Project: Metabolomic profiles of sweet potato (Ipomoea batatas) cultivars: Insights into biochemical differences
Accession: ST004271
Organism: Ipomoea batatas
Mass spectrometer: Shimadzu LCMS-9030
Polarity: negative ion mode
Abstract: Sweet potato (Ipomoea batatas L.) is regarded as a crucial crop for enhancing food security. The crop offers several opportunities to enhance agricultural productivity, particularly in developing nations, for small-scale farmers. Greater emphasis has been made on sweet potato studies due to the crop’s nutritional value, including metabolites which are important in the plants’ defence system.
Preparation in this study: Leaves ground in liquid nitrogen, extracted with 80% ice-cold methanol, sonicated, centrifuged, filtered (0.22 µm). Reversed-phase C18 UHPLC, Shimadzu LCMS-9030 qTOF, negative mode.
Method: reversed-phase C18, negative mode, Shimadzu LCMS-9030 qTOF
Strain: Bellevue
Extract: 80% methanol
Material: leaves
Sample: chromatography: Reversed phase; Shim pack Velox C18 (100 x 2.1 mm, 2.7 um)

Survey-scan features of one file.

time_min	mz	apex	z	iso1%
2.30	739.175	2.6e3	1	43
2.30	655.137	8.8e2	-	-
2.31	285.044	2.3e3	-	-
2.31	468.001	1.3e3	-	-
2.31	438.074	1.7e3	-	-
2.32	120.996	1.5e3	-	-
2.32	467.056	1.4e3	-	-
2.32	761.156	1.2e3	-	-
2.32	307.026	1.1e3	-	-
2.33	427.042	2.1e3	1	26
2.33	459.053	1.6e3	-	-
2.34	391.065	2.5e3	-	-
2.34	208.054	1.1e3	-	-
2.34	369.211	1.3e3	-	-
2.36	367.066	1.6e3	-	-
2.38	527.138	1.1e3	-	-
2.38	369.183	1.0e3	-	-
2.40	299.078	2.6e3	1	20
2.42	399.040	1.4e3	-	-
2.43	313.093	8.9e2	-	-
2.45	527.141	9.0e2	-	-
2.46	365.065	1.4e3	-	-
2.47	342.089	2.0e3	-	-
2.47	332.059	1.3e3	-	-
2.47	329.088	1.3e3	-	-
2.50	126.905	1.4e3	-	-
2.50	501.081	9.5e2	-	-
2.52	175.061	2.7e3	-	-
2.55	466.108	1.3e3	-	-
2.56	343.099	1.0e3	-	-
2.60	399.094	1.4e3	-	-
2.67	863.185	1.7e3	-	-
2.68	417.104	3.8e3	1	23
2.69	864.189	1.0e3	-	-
2.71	369.029	2.3e3	-	-
2.75	451.126	2.0e3	-	-
2.76	325.093	2.1e3	-	-
2.77	344.107	1.7e3	-	-
2.78	411.091	2.0e3	-	-
2.79	566.137	1.1e3	-	-
